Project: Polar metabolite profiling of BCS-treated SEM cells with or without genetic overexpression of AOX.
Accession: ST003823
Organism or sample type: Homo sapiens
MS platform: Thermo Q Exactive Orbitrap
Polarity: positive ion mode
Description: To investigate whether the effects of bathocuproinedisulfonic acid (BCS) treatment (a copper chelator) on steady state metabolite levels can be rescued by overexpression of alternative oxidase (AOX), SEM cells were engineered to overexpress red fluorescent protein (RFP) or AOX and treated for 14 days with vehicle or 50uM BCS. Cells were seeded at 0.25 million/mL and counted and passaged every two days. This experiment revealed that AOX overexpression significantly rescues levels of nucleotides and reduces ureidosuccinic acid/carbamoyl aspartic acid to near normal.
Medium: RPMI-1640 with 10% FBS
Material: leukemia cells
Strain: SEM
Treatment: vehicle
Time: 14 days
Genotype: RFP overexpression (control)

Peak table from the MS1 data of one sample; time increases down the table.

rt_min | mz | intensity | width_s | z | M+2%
9.29 | 593.039 | 1.0e5 | 31 | - | -
9.29 | 288.021 | 8.1e4 | 12 | - | -
9.29 | 73.064 | 7.7e4 | 15 | - | -
9.31 | 416.065 | 4.2e5 | 18 | 1 | -
9.31 | 157.060 | 2.9e5 | 9 | - | -
9.31 | 483.107 | 2.0e5 | 9 | - | -
9.31 | 410.071 | 1.9e5 | 22 | - | -
9.31 | 235.633 | 1.5e5 | 13 | - | -
9.31 | 377.037 | 1.5e5 | 15 | - | -
9.31 | 157.133 | 1.1e5 | 15 | - | -
9.31 | 124.039 | 1.0e5 | 69 | - | -
9.31 | 270.053 | 1.0e5 | 34 | - | -
9.31 | 115.050 | 1.0e5 | 13 | - | -
9.31 | 256.175 | 9.2e4 | 19 | - | -
9.31 | 139.075 | 7.8e4 | 31 | - | -
9.34 | 551.072 | 6.3e5 | 19 | 1 | 16
9.34 | 155.042 | 4.9e5 | 12 | - | -
9.34 | 90.091 | 3.1e5 | 31 | - | -
9.34 | 70.028 | 2.7e5 | 9 | - | -
9.34 | 368.047 | 2.2e5 | 16 | - | -
9.34 | 98.023 | 1.6e5 | 7 | - | -
9.34 | 138.055 | 1.1e5 | 24 | - | -
9.34 | 172.096 | 8.5e4 | 9 | - | -
9.34 | 256.012 | 8.5e4 | 13 | - | -
9.36 | 567.047 | 5.6e5 | 25 | 1 | -
9.36 | 492.112 | 4.9e5 | 10 | - | -
9.36 | 376.037 | 4.1e5 | 15 | 2 | -
9.36 | 301.113 | 3.6e5 | 10 | - | -
9.36 | 321.091 | 2.7e5 | 22 | - | -
9.36 | 738.128 | 1.2e5 | 6 | - | -
9.36 | 207.047 | 9.7e4 | 13 | - | -
9.36 | 196.126 | 9.4e4 | 16 | - | -
9.36 | 204.086 | 7.3e4 | 9 | - | -
9.38 | 329.060 | 6.1e5 | 9 | - | -
9.38 | 435.017 | 4.8e5 | 31 | - | -
9.38 | 239.066 | 4.1e5 | 9 | - | -
9.38 | 265.111 | 4.1e5 | 28 | - | -
9.38 | 742.088 | 2.7e5 | 7 | - | -
9.38 | 281.061 | 2.6e5 | 13 | - | -
9.38 | 365.103 | 2.2e5 | 13 | - | -
9.38 | 276.070 | 2.1e5 | 24 | - | -
9.38 | 317.077 | 1.9e5 | 9 | - | -
9.38 | 559.053 | 1.6e5 | 16 | - | -
9.38 | 120.055 | 1.5e5 | 251 | - | -
9.38 | 433.106 | 1.5e5 | 13 | - | -
9.38 | 245.076 | 1.4e5 | 10 | - | -
9.38 | 172.116 | 1.1e5 | 22 | - | -
9.38 | 550.065 | 1.1e5 | 7 | - | -
9.38 | 575.029 | 1.0e5 | 9 | - | -
9.38 | 167.081 | 9.2e4 | 7 | - | -
9.38 | 360.148 | 8.3e4 | 10 | - | -
9.38 | 305.057 | 7.9e4 | 6 | - | -
9.41 | 743.084 | 6.3e5 | 24 | 1 | -
9.41 | 294.081 | 4.1e5 | 7 | - | -
9.41 | 473.117 | 3.5e5 | 9 | - | -
9.41 | 461.014 | 3.1e5 | 10 | - | -
9.41 | 398.015 | 2.7e5 | 34 | - | -
9.41 | 338.084 | 2.6e5 | 27 | - | -
9.41 | 234.076 | 2.5e5 | 13 | - | -
9.41 | 188.055 | 2.4e5 | 10 | - | -
9.41 | 459.069 | 2.4e5 | 7 | - | -
9.41 | 333.106 | 2.3e5 | 13 | - | -
9.41 | 693.128 | 2.2e5 | 21 | 1 | -
9.41 | 301.051 | 1.9e5 | 6 | - | -
9.41 | 303.081 | 1.8e5 | 9 | - | -
9.41 | 274.103 | 1.8e5 | 43 | - | -
9.41 | 263.073 | 1.7e5 | 6 | - | -
9.41 | 323.143 | 1.6e5 | 12 | - | -
9.41 | 255.058 | 1.5e5 | 6 | - | -
9.41 | 417.042 | 1.4e5 | 9 | - | -
9.41 | 134.044 | 1.3e5 | 6 | - | -
9.41 | 214.032 | 1.0e5 | 10 | - | -
9.41 | 329.046 | 9.7e4 | 6 | - | -
9.41 | 182.027 | 6.5e4 | 12 | - | -
9.41 | 128.034 | 6.3e4 | 6 | - | -
9.41 | 142.086 | 6.0e4 | 12 | - | -
9.41 | 219.995 | 5.5e4 | 6 | - | -
9.41 | 176.091 | 5.3e4 | 7 | - | -
9.43 | 250.091 | 4.2e5 | 7 | - | -
9.43 | 212.052 | 2.7e5 | 7 | - | -
9.43 | 233.026 | 2.5e5 | 7 | - | -
9.43 | 323.107 | 2.4e5 | 16 | - | -
9.43 | 96.044 | 1.3e5 | 25 | - | -
9.43 | 178.070 | 1.0e5 | 6 | - | -
9.43 | 160.060 | 8.9e4 | 13 | - | -
9.43 | 298.038 | 8.8e4 | 6 | - | -
9.43 | 252.996 | 7.7e4 | 6 | - | -
9.43 | 421.320 | 7.4e4 | 12 | - | -
9.43 | 240.107 | 6.2e4 | 10 | - | -
9.43 | 256.092 | 6.2e4 | 7 | - | -
9.43 | 152.128 | 5.6e4 | 15 | - | -
9.46 | 144.065 | 4.9e5 | 12 | - | -
9.46 | 666.128 | 2.7e5 | 12 | - | -
9.46 | 101.059 | 2.6e5 | 15 | - | -
9.46 | 107.053 | 1.6e5 | 7 | - | -
9.46 | 174.204 | 9.8e4 | 24 | - | -
9.46 | 361.170 | 9.1e4 | 9 | - | -
9.46 | 185.128 | 7.6e4 | 21 | - | -
9.46 | 122.071 | 5.6e4 | 16 | - | -
9.48 | 361.181 | 5.9e5 | 12 | 1 | -
